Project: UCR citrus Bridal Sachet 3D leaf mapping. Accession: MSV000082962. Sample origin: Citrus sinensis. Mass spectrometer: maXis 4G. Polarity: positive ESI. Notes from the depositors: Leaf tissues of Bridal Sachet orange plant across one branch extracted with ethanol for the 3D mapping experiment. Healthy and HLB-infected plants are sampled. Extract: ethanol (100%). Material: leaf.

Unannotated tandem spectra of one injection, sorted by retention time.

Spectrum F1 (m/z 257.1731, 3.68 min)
- 89.0546  6
- 97.0246  7
- 145.1007  6
- 163.0488  8
- 180.1293  5
- 199.1445  12
- 200.1187  7
- 203.1302  5
- 219.2327  7
- 223.0500  9
- 223.1689  11
- 224.1672  7
- 229.0312  9
- 237.1055  12
- 239.1441  6
- 239.1717  6
- 257.1719  100

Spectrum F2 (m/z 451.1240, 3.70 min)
- 87.0438  5
- 103.0722  6
- 105.0266  14
- 127.0408  5
- 130.0749  5
- 145.0562  7
- 148.0751  7
- 153.0306  7
- 158.9707  5
- 163.0654  5
- 182.1376  5
- 185.1551  5
- 203.0755  6
- 213.0922  5
- 217.1471  7
- 218.1083  9
- 235.1297  5
- 235.1570  7
- 238.0801  7
- 249.0923  5
- 279.0577  5
- 281.0283  7
- 304.9693  5
- 306.1252  5
- 307.1539  9
- 329.1645  5
- 336.1215  5
- 366.8389  5
- 376.1762  5
- 397.1736  5
- 405.1962  20
- 405.2345  11
- 405.2714  6
- 409.2296  7
- 443.1515  6
- 451.1211  100

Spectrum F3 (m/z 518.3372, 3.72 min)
- 89.0570  10
- 97.0254  5
- 103.0735  7
- 119.0773  5
- 124.9850  5
- 128.0430  5
- 133.0811  5
- 147.0978  8
- 161.1282  7
- 175.1512  6
- 177.1120  9
- 181.1520  4
- 199.1484  4
- 201.1379  6
- 215.1080  4
- 215.1657  8
- 227.1568  6
- 231.0596  11
- 231.1643  4
- 233.1410  7
- 243.0399  4
- 257.0497  4
- 259.0455  5
- 260.0464  5
- 265.1701  6
- 274.0722  100
- 275.0711  14
- 299.1082  5
- 303.0611  4
- 343.2461  8
- 404.1978  4
- 471.1858  4
- 498.9919  4
- 510.8262  4
- 512.2956  9
- 516.1972  5

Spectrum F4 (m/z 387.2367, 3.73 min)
- 83.0820  1
- 90.0586  1
- 93.0668  1
- 99.0790  1
- 131.0708  1
- 139.1115  1
- 176.0475  1
- 177.0511  1
- 177.1659  1
- 186.1344  1
- 202.8975  1
- 207.0643  1
- 227.0169  1
- 241.1857  1
- 243.0332  1
- 251.1134  1
- 269.1352  1
- 323.1188  1
- 368.0873  1
- 368.2662  1
- 368.7430  1
- 376.0746  1
- 381.2348  1
- 385.2180  1
- 387.2370  100

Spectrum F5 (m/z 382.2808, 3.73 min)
- 87.0400  4
- 87.0760  6
- 89.0603  6
- 97.0563  4
- 101.0938  10
- 105.0275  5
- 115.0729  53
- 117.0880  100
- 131.0654  4
- 133.0504  4
- 147.0202  5
- 149.0178  6
- 159.1432  4
- 173.1091  6
- 175.1330  27
- 177.0663  6
- 192.0093  6
- 193.1501  7
- 199.0787  4
- 223.0660  4
- 231.1571  22
- 233.1730  8
- 237.0277  4
- 282.0070  6
- 301.1543  5
- 302.1429  4
- 309.1273  5
- 309.2291  4
- 347.2458  11
- 350.1146  5
- 351.1013  6
- 363.0742  4
- 365.2612  13
- 367.2730  18
- 368.0394  4
- 382.2803  25

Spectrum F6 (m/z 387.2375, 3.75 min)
- 116.0578  1
- 117.0880  1
- 197.0755  1
- 213.1509  1
- 269.1374  1
- 295.1072  1
- 301.1195  1
- 385.2281  1
- 387.2373  100

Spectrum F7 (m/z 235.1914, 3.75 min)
- 99.0765  13
- 101.0889  7
- 117.0884  100
- 119.1042  26
- 175.1289  7
- 176.9517  5
- 191.0036  12
- 217.1058  19
- 219.8501  7

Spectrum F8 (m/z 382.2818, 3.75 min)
- 99.0711  10
- 115.0718  80
- 117.0240  12
- 117.0881  67
- 118.0924  9
- 151.1116  9
- 173.1211  29
- 175.1330  100
- 177.0897  8
- 191.1240  16
- 199.0284  10
- 201.0768  9
- 222.1011  9
- 227.0557  10
- 229.1368  12
- 231.1569  44
- 233.1629  10
- 233.1844  11
- 237.9528  13
- 255.0897  14
- 272.1484  10
- 289.2060  18
- 292.0780  12
- 301.1303  10
- 307.2052  20
- 309.2272  9
- 314.0461  11
- 338.0967  14
- 345.3214  10
- 347.2536  12
- 355.0272  11
- 362.1556  12
- 365.2302  15
- 365.2566  24
- 367.2568  12
- 368.2730  15

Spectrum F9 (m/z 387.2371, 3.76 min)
- 105.0158  1
- 110.0340  1
- 127.0414  1
- 158.9936  1
- 165.0704  1
- 177.0550  1
- 203.1126  1
- 211.0679  1
- 215.1289  1
- 221.1430  1
- 248.1258  1
- 269.1468  2
- 270.1216  1
- 282.0979  1
- 290.1229  1
- 296.9987  1
- 304.1828  1
- 310.2334  1
- 311.2439  1
- 341.1400  1
- 341.2208  1
- 353.1050  1
- 364.0593  1
- 369.2681  1
- 377.0774  1
- 385.2215  1
- 385.2815  1
- 387.2378  100

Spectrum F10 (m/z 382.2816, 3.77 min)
- 99.0766  18
- 105.0318  13
- 115.0715  100
- 116.9890  12
- 117.0891  63
- 118.0932  19
- 131.0725  8
- 137.1062  8
- 147.0424  7
- 153.0872  12
- 157.1091  8
- 160.0446  9
- 173.0518  7
- 173.0916  18
- 173.1146  9
- 175.1289  19
- 192.1299  8
- 201.0069  10
- 206.9990  7
- 210.1447  7
- 213.1479  10
- 231.1654  23
- 233.1747  21
- 238.1122  8
- 251.1814  14
- 253.1403  11
- 261.0266  10
- 265.1065  7
- 266.2182  9
- 317.1602  6
- 334.9979  7
- 347.2551  15
- 365.2586  29
- 367.2710  11
- 369.1006  9
- 382.2868  24

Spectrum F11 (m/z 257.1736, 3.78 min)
- 133.0949  4
- 135.0444  2
- 146.9751  1
- 163.0427  3
- 170.0205  2
- 175.1144  2
- 178.0593  2
- 181.1214  2
- 184.0780  2
- 189.0726  2
- 197.0255  2
- 207.0006  2
- 211.1343  2
- 222.1012  2
- 223.1355  2
- 223.1634  3
- 234.9742  2
- 236.9518  2
- 254.9452  1
- 255.1167  1
- 255.1619  7
- 257.1729  100

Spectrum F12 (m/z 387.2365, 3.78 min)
- 103.0392  1
- 119.0833  2
- 121.0939  2
- 131.0762  2
- 133.0560  1
- 145.0266  1
- 177.0607  1
- 180.1060  1
- 187.1421  1
- 195.0641  1
- 207.0646  1
- 216.1197  2
- 219.1571  1
- 227.0963  1
- 234.0352  2
- 261.0389  1
- 269.1331  1
- 286.1918  2
- 289.1795  1
- 305.1127  1
- 313.2036  1
- 319.8888  1
- 327.0436  2
- 332.0914  1
- 342.9908  1
- 343.2007  2
- 346.0464  1
- 355.1124  1
- 358.1411  1
- 367.0828  1
- 377.0819  3
- 383.6500  1
- 387.2375  100

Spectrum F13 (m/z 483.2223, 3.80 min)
- 97.0977  11
- 109.0279  12
- 111.0311  6
- 111.0595  7
- 119.0871  7
- 121.0756  7
- 121.0971  6
- 122.0995  5
- 133.0871  6
- 135.0717  5
- 147.0272  8
- 151.0911  7
- 163.0811  7
- 189.0434  6
- 199.1126  7
- 215.1568  5
- 217.1244  6
- 233.1584  7
- 259.1339  6
- 277.1244  7
- 281.1793  11
- 285.1172  7
- 288.1305  6
- 295.1544  7
- 303.0397  6
- 331.0772  6
- 333.1461  5
- 357.1360  9
- 368.0727  5
- 429.0873  7
- 454.1913  6
- 464.3042  9
- 467.2188  9
- 481.1691  6
- 481.2324  8
- 483.2211  100

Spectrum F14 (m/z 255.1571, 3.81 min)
- 107.0942  11
- 109.0927  8
- 114.0532  12
- 133.0705  9
- 149.0938  8
- 165.0851  10
- 182.0332  13
- 193.1020  9
- 195.1382  9
- 205.1336  11
- 209.0998  4
- 211.1174  7
- 213.1302  12
- 217.0790  14
- 244.9989  7
- 255.1553  100

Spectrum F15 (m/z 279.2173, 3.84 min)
- 83.0838  3
- 87.0777  100
- 88.0842  4
- 99.0404  6
- 101.0029  5
- 105.0310  9
- 111.9820  3
- 131.0726  3
- 133.0759  7
- 142.9935  4
- 145.1190  35
- 146.1256  3
- 162.9906  6
- 173.0909  5
- 177.0070  3
- 177.0915  6
- 178.9796  7
- 185.0084  4
- 188.0607  5
- 193.1374  6
- 199.0288  5
- 201.0204  12
- 203.0254  4
- 203.1650  6
- 204.0743  5
- 217.0613  10
- 223.0586  4
- 232.1558  3
- 233.1185  4
- 235.0677  9
- 235.0922  12
- 257.1001  6
- 264.1871  4
- 271.7862  5
- 277.1386  3
- 279.2158  9

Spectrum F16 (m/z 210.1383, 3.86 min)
- 115.1056  7
- 116.1142  29
- 117.0990  7
- 118.0918  8
- 133.0694  19
- 135.1154  19
- 142.0663  10
- 145.9563  8
- 151.1122  10
- 153.0891  8
- 155.9729  9
- 174.0339  8
- 174.1582  5
- 191.1681  12
- 192.1640  24
- 193.1682  9
- 194.1494  12
- 210.1375  100

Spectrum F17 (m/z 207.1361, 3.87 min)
- 93.0674  8
- 109.0986  9
- 115.1106  85
- 148.9976  13
- 164.1024  5
- 175.0459  9
- 179.0675  10
- 191.1287  10
- 191.1635  100
- 207.1374  51

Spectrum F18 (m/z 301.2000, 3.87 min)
- 81.0673  8
- 109.0970  5
- 131.0890  7
- 133.0868  4
- 158.9973  4
- 163.1131  5
- 178.0468  6
- 179.0472  5
- 185.0952  5
- 190.0471  7
- 192.0648  6
- 195.9752  6
- 202.0817  7
- 209.0992  4
- 211.0934  3
- 213.1229  6
- 221.1072  7
- 229.1382  6
- 282.1634  9
- 283.1613  16
- 284.1273  4
- 299.1830  8
- 299.2486  6
- 301.2028  100

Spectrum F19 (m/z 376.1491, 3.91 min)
- 87.0789  4
- 105.0298  3
- 130.0621  34
- 184.0261  3
- 185.0502  3
- 192.0583  2
- 203.1026  3
- 215.1121  2
- 219.0788  3
- 220.0894  3
- 223.0829  4
- 233.1579  3
- 256.1028  6
- 261.0440  3
- 263.0949  4
- 269.1008  3
- 299.1241  7
- 307.1078  2
- 321.1356  4
- 323.1177  4
- 325.1173  4
- 332.1259  2
- 334.1063  3
- 334.1510  3
- 337.1204  3
- 339.1322  3
- 342.1250  3
- 344.6743  3
- 346.0846  3
- 351.1288  3
- 357.1202  3
- 369.1093  4
- 372.1021  3
- 374.1662  3
- 376.1487  100

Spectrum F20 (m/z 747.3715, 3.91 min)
- 106.0221  8
- 207.0685  8
- 328.1697  11
- 355.1780  9
- 359.1703  8
- 366.2127  7
- 373.1825  8
- 374.6679  10
- 375.1505  8
- 376.1476  11
- 383.6784  100
- 384.1764  44
- 384.6740  23
- 403.6511  8
- 429.0915  7
- 441.2571  13
- 447.2517  11
- 499.2433  9
- 587.2373  9
- 591.2881  11
- 600.3041  9
- 705.3765  7
- 713.3531  10
- 720.3584  12
- 722.3871  35
- 723.3771  12
- 728.3685  11
- 730.2177  7
- 732.3694  39
- 733.3619  10
- 738.3222  7
- 743.4570  8
- 744.4506  15
- 744.8809  11
- 745.3002  14
- 747.3757  36

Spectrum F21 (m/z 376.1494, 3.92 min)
- 105.0652  1
- 107.0837  2
- 127.0364  2
- 130.0403  2
- 130.0614  13
- 168.0104  2
- 170.0614  6
- 171.0628  3
- 197.0198  2
- 202.0386  2
- 205.0978  3
- 211.0390  2
- 213.0846  2
- 215.1073  2
- 246.0931  2
- 250.0490  1
- 250.0741  2
- 250.1142  2
- 261.0777  2
- 274.2049  1
- 280.0979  1
- 284.1159  2
- 293.0293  2
- 293.1395  2
- 297.0856  3
- 298.1292  2
- 307.1144  2
- 319.1078  1
- 320.1438  2
- 321.0473  2
- 323.1026  2
- 351.0935  2
- 353.1208  2
- 360.0720  2
- 374.1629  3
- 376.1480  100

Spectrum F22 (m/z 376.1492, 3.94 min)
- 103.9481  4
- 130.0621  17
- 158.0271  3
- 170.0549  3
- 175.1149  3
- 177.1067  3
- 183.0422  3
- 193.0010  2
- 197.9981  3
- 213.1189  3
- 232.0845  3
- 237.9106  4
- 249.0983  3
- 251.0387  2
- 255.8782  3
- 256.0978  3
- 270.1128  2
- 283.1014  3
- 301.1381  2
- 302.0487  2
- 303.0540  3
- 303.1138  3
- 303.2283  4
- 305.9244  2
- 333.1288  4
- 335.0789  3
- 345.0968  3
- 353.1329  5
- 356.1013  2
- 361.1694  3
- 362.1621  3
- 374.2582  2
- 376.1487  100

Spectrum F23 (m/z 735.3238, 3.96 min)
- 141.0842  5
- 149.0658  3
- 160.0926  3
- 173.0898  3
- 177.0553  5
- 188.0735  4
- 197.1394  3
- 229.0608  3
- 264.0837  3
- 282.1485  10
- 287.0742  3
- 289.0577  3
- 301.0164  3
- 319.1291  3
- 333.2169  3
- 354.0681  3
- 372.1418  3
- 379.1104  3
- 458.1990  3
- 489.3303  4
- 521.2501  3
- 522.2526  5
- 523.2058  3
- 540.3600  3
- 560.2532  4
- 571.1652  3
- 593.3340  3
- 707.3278  9
- 714.3488  11
- 715.4045  4
- 731.4116  4
- 732.3441  3
- 732.8235  5
- 733.2963  11
- 733.3854  4
- 735.3285  100

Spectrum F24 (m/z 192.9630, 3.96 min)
- 84.9820  8
- 88.9950  7
- 123.0828  10
- 123.9642  8
- 127.0509  6
- 133.0457  6
- 137.1281  5
- 139.0184  8
- 140.0068  5
- 146.9633  8
- 148.9670  11
- 173.9469  12
- 174.9521  65
- 175.9550  14
- 186.9981  9
- 192.9640  100

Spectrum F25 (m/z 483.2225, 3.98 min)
- 89.0524  5
- 99.0465  6
- 107.0823  5
- 109.0615  4
- 112.0554  4
- 119.0888  3
- 121.1001  4
- 147.0280  3
- 147.0951  3
- 154.0894  5
- 162.1360  3
- 167.0739  3
- 173.0155  5
- 175.1424  4
- 178.1177  5
- 180.0774  4
- 193.0452  3
- 204.0644  4
- 215.1847  13
- 217.2059  4
- 221.1108  6
- 225.0759  6
- 235.1608  3
- 249.0645  4
- 263.1195  6
- 265.1846  3
- 280.1315  5
- 292.0972  3
- 315.0222  5
- 371.0980  5
- 376.1712  6
- 421.1021  5
- 429.0392  4
- 434.8232  4
- 473.0385  4
- 483.2231  100

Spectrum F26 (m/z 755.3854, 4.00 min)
- 122.0286  10
- 133.0988  11
- 137.0979  18
- 145.0275  11
- 156.0622  12
- 165.0905  100
- 166.0955  12
- 177.0533  13
- 181.0070  10
- 181.1542  12
- 182.0134  12
- 182.0544  11
- 231.0551  14
- 251.1277  17
- 273.1084  11
- 291.2369  18
- 302.0354  25
- 329.1159  11
- 345.0594  77
- 346.0672  75
- 347.0726  34
- 348.0738  19
- 381.1093  11
- 399.1661  16
- 443.1350  48
- 444.1390  64
- 444.2023  10
- 445.1419  21
- 471.2617  10
- 489.3278  70
- 490.3323  23
- 507.1645  10
- 507.3397  45
- 508.3397  14
- 637.1492  10
- 753.3967  11

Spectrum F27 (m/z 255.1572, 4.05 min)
- 133.0817  8
- 138.1259  8
- 191.1329  8
- 255.1585  100

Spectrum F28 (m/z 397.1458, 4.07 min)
- 93.0652  8
- 101.0610  9
- 130.9954  10
- 134.0987  7
- 143.0774  9
- 161.0093  7
- 176.0352  10
- 193.1408  7
- 201.0531  8
- 201.1257  6
- 215.0536  8
- 219.0193  5
- 235.0806  14
- 247.1206  9
- 277.0377  10
- 290.1014  8
- 297.0989  7
- 321.1699  8
- 322.0587  7
- 323.1314  9
- 323.7365  5
- 325.1283  36
- 325.3114  4
- 326.1278  6
- 327.0899  8
- 327.1374  8
- 341.1903  15
- 345.1836  14
- 349.1351  16
- 350.1244  7
- 397.1496  100

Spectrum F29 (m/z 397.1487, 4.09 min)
- 95.0426  7
- 105.0670  5
- 133.0963  5
- 160.0899  6
- 165.0892  4
- 167.1045  11
- 179.1113  5
- 209.0770  5
- 211.0988  6
- 219.1403  6
- 223.0915  5
- 227.1288  3
- 247.0774  4
- 269.1115  4
- 276.2227  5
- 277.0376  5
- 307.2132  4
- 311.2057  7
- 325.1219  19
- 326.1309  5
- 342.0781  7
- 357.4202  2
- 358.1032  6
- 377.0853  4
- 383.2401  3
- 390.1717  6
- 394.8597  5
- 395.2433  4
- 397.1472  100

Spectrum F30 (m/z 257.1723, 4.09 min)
- 81.0270  13
- 109.0629  8
- 141.0881  8
- 177.1682  17
- 183.0986  11
- 199.1404  12
- 213.1060  9
- 237.1312  9
- 241.1786  9
- 244.0146  7
- 255.1556  12
- 257.1696  100

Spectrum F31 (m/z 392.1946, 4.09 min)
- 85.0266  9
- 99.0416  100
- 118.9169  7
- 128.1052  10
- 149.0207  9
- 171.0644  20
- 179.0643  9
- 215.0003  9
- 246.9884  6
- 262.9342  6
- 273.0594  9
- 273.1376  7
- 275.0536  6
- 293.0728  6
- 303.2336  7
- 330.7202  5
- 345.0897  11
- 345.2540  6
- 351.0830  8
- 355.0694  9
- 366.0419  12
- 390.1640  6
- 390.1911  10

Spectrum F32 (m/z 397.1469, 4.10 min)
- 85.0247  10
- 117.0316  7
- 145.0994  7
- 149.0102  5
- 189.1251  10
- 201.0079  9
- 207.0252  6
- 217.0370  9
- 222.1154  6
- 237.1620  7
- 237.1773  7
- 239.1320  6
- 241.0984  6
- 249.1264  9
- 257.1547  7
- 268.9329  6
- 271.0957  6
- 311.1781  12
- 316.1517  9
- 321.9990  6
- 325.1293  6
- 326.1299  11
- 331.2048  8
- 337.2448  7
- 339.0883  8
- 347.0331  8
- 363.2493  5
- 382.0976  6
- 385.6532  5
- 397.1485  100

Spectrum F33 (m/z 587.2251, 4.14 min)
- 110.9692  6
- 117.0685  15
- 118.0713  7
- 127.0359  10
- 145.0508  8
- 148.0811  6
- 159.1153  100
- 160.1211  33
- 163.1145  6
- 167.0685  7
- 169.1059  6
- 177.1283  49
- 195.1063  6
- 201.1297  12
- 233.1208  6
- 234.0821  13
- 249.0511  6
- 261.0846  8
- 287.2331  7
- 297.1318  6
- 305.1417  6
- 314.0750  6
- 349.1219  7
- 369.1065  6
- 371.1582  24
- 379.1096  8
- 389.1626  32
- 390.1497  6
- 406.6654  7
- 407.1778  15
- 409.2502  9
- 469.2542  7
- 541.1614  6
- 584.8378  9
- 585.2733  12
- 587.2216  8

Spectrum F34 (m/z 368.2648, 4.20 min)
- 101.0115  6
- 101.0557  100
- 107.0826  5
- 117.0872  7
- 157.1264  7
- 159.0995  11
- 176.9980  5
- 209.0749  6
- 217.1447  12
- 222.1445  5
- 243.1250  6
- 280.0851  5
- 292.8304  3
- 303.0477  4
- 303.1311  6
- 303.9227  4
- 309.2260  4
- 311.1199  6
- 320.1532  4
- 339.0829  5
- 344.9414  3
- 351.2420  40
- 352.2357  10
- 366.1631  4

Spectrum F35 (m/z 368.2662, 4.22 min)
- 91.0343  11
- 99.0753  10
- 101.0568  100
- 102.0595  6
- 105.0623  11
- 117.0917  12
- 139.0838  9
- 159.1077  13
- 161.0962  10
- 162.0975  12
- 163.0359  9
- 177.0526  8
- 193.1396  7
- 199.1272  8
- 207.0503  16
- 213.1050  11
- 217.1478  27
- 252.0692  11
- 271.0355  9
- 275.1824  10
- 277.0014  10
- 277.0915  9
- 291.2109  7
- 308.8208  7
- 322.1718  6
- 323.0225  14
- 323.0576  12
- 323.3864  7
- 324.2779  6
- 327.1149  13
- 351.2317  29
- 352.2406  8
- 353.2471  9

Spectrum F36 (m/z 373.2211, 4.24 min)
- 95.0377  2
- 117.0728  3
- 121.1013  2
- 127.0336  1
- 140.0424  1
- 148.0426  2
- 150.0328  4
- 151.1628  1
- 156.0327  2
- 159.1201  2
- 163.0726  1
- 172.0688  2
- 178.0264  1
- 180.0787  3
- 191.0762  2
- 196.0372  6
- 197.0858  1
- 210.0993  1
- 211.0650  10
- 212.0597  1
- 212.1068  2
- 214.0416  2
- 229.0796  2
- 229.1662  2
- 252.0975  4
- 264.0597  2
- 284.1262  2
- 293.1322  3
- 309.0323  1
- 311.0630  1
- 316.1104  2
- 325.1191  9
- 326.1195  1
- 365.6585  2
- 371.2491  3
- 373.2193  100

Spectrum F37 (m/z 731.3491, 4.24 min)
- 123.0433  5
- 163.1437  3
- 165.1067  3
- 195.0598  5
- 203.0590  4
- 203.1742  3
- 207.0695  4
- 216.9802  3
- 255.1579  3
- 269.1663  3
- 276.1924  3
- 323.0356  3
- 326.0680  4
- 336.0977  4
- 343.1868  3
- 365.1041  3
- 370.2341  3
- 374.1642  4
- 385.6713  3
- 411.1055  3
- 421.1433  4
- 441.1274  4
- 493.1508  4
- 543.1279  3
- 569.2591  4
- 569.3073  7
- 570.3052  5
- 611.3077  3
- 613.3491  3
- 629.5016  3
- 633.2806  3
- 656.3441  4
- 684.3372  4
- 715.4160  3
- 722.8202  4
- 731.3508  100

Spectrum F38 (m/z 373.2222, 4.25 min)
- 147.0283  3
- 151.0071  3
- 158.9951  4
- 165.1273  7
- 172.0758  4
- 178.0252  3
- 181.0135  2
- 183.0224  3
- 191.0582  8
- 191.9019  4
- 196.0410  3
- 211.0616  21
- 212.0684  5
- 213.1438  3
- 223.1688  2
- 224.0721  2
- 227.0577  3
- 252.0929  3
- 264.8207  3
- 271.0789  3
- 293.1351  4
- 298.1418  2
- 323.0905  4
- 325.1143  7
- 333.0105  3
- 333.1205  3
- 344.0846  4
- 346.1409  2
- 355.1828  3
- 356.1866  3
- 357.1423  3
- 365.1538  4
- 367.1957  3
- 371.1852  6
- 371.2400  3
- 373.2242  100

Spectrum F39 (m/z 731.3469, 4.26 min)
- 109.0253  4
- 115.0490  4
- 131.0454  4
- 133.0990  4
- 137.0531  3
- 165.0520  4
- 175.0354  3
- 185.0736  4
- 189.1283  4
- 205.1252  3
- 207.0685  6
- 221.0824  12
- 245.0377  6
- 246.1514  5
- 247.1639  4
- 250.0552  4
- 275.2029  4
- 277.1139  4
- 293.0128  3
- 339.2503  4
- 350.2170  4
- 356.0618  4
- 363.1215  4
- 376.1683  4
- 398.1261  4
- 407.1447  5
- 468.0925  4
- 569.3017  6
- 590.2199  5
- 620.6448  4
- 633.2725  5
- 711.2419  4
- 728.3387  4
- 729.3508  7
- 729.3990  5
- 731.3458  100

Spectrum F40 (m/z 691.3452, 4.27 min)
- 81.0669  8
- 89.0543  9
- 106.0232  8
- 165.0557  16
- 195.1361  18
- 221.2150  10
- 245.0768  9
- 247.1526  8
- 269.1355  10
- 269.1757  100
- 270.1866  8
- 275.2049  12
- 307.1653  7
- 323.1982  9
- 327.0805  8
- 349.2374  33
- 362.2089  8
- 367.2603  16
- 369.2078  9
- 387.2676  8
- 401.1396  8
- 408.2364  9
- 413.2454  8
- 431.2404  8
- 435.1070  8
- 458.1617  8
- 511.2965  15
- 515.2273  8
- 532.7965  9
- 597.1083  8
- 612.1609  8
- 636.2009  8
- 645.3329  13
- 689.1852  9
- 689.3152  9
- 689.3523  8
